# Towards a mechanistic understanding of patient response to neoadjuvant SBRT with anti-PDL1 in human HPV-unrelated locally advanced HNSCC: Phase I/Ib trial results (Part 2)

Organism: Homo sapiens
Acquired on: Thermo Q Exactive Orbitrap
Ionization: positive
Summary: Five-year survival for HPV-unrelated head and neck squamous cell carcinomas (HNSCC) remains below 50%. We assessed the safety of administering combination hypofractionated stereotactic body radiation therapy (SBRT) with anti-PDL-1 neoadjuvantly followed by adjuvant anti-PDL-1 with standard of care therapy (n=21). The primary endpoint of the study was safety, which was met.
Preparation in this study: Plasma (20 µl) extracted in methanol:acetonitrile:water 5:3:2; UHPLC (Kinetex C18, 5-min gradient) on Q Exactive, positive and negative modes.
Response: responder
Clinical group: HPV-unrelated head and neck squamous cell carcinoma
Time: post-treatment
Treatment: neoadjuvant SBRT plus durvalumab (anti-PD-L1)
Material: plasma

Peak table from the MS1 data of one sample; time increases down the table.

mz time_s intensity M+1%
84.057 190 1.1e4 -
72.044 190 1.1e4 -
137.082 190 1.1e4 -
148.087 190 9.6e3 -
213.146 190 9.0e3 -
149.082 190 8.8e3 -
134.071 190 8.5e3 -
160.074 190 7.8e3 -
135.079 190 7.0e3 -
354.285 190 5.5e3 -
159.076 190 5.4e3 -
359.240 190 4.9e3 -
153.090 190 4.6e3 -
123.092 190 4.5e3 -
123.941 190 4.3e3 -
177.077 190 4.1e3 -
147.066 190 4.1e3 -
132.055 190 3.6e3 -
807.068 190 3.2e3 -
112.063 190 3.0e3 -
118.050 190 2.8e3 -
82.053 190 2.8e3 -
240.232 190 2.7e3 -
139.087 190 2.6e3 -
141.066 190 2.6e3 -
197.103 190 2.6e3 -
97.040 190 2.5e3 -
231.251 190 2.5e3 -
125.084 190 2.4e3 -
550.628 190 2.3e3 -
438.378 190 2.3e3 -
856.581 190 1.9e3 -
226.035 190 1.8e3 -
162.090 190 1.6e3 -
116.082 190 1.6e3 -
139.050 190 1.5e3 -
172.103 190 1.3e3 -
81.045 190 1.6e5 4
84.064 190 8.0e4 -
99.055 190 5.0e4 -
163.098 190 3.5e4 8
95.060 190 3.4e4 6
98.071 190 2.4e4 -
71.060 190 2.4e4 -
796.525 190 1.2e4 58
152.082 190 1.1e4 -
110.071 190 9.9e3 -
120.056 190 9.3e3 -
380.209 190 8.3e3 -
173.078 190 7.8e3 -
127.086 190 4.9e3 -
87.055 190 4.6e3 -
150.066 190 4.5e3 -
193.108 190 3.1e3 -
822.539 190 2.7e3 -
562.326 190 2.6e3 -
103.095 190 2.2e3 -
125.107 190 2.2e3 -
70.065 190 1.7e3 -
215.125 190 1.5e3 -
676.546 190 1.4e3 -
100.063 191 4.1e4 -
85.040 191 2.6e4 -
138.066 191 2.1e4 8
124.051 191 1.5e4 -
68.050 191 7.7e3 -
117.066 191 7.6e3 -
96.056 191 7.4e3 -
108.056 191 6.9e3 -
98.047 191 6.8e3 -
154.097 191 6.4e3 -
218.103 191 5.8e3 -
75.055 191 5.7e3 -
107.060 191 5.1e3 -
76.039 191 4.8e3 -
139.074 191 4.6e3 -
206.104 191 3.2e3 -
115.050 191 3.0e3 -
126.066 191 2.9e3 -
111.055 191 2.8e3 -
191.093 191 2.5e3 -
112.087 191 2.3e3 -
110.522 191 2.1e3 -
159.066 191 1.9e3 -
133.063 191 1.8e3 -
394.352 191 1.6e3 -
97.052 191 1.5e3 -
103.075 191 1.5e3 -
362.305 191 4.3e3 -
227.015 191 1.6e3 -
116.070 191 1.2e3 -
239.149 191 1.1e3 -
520.339 192 1.1e5 27
80.948 192 9.2e4 -
542.321 192 4.0e4 25
135.084 192 4.6e3 -
252.174 192 2.3e3 -
261.130 192 2.1e3 -
753.588 192 1.9e3 -
90.091 192 1.6e3 -
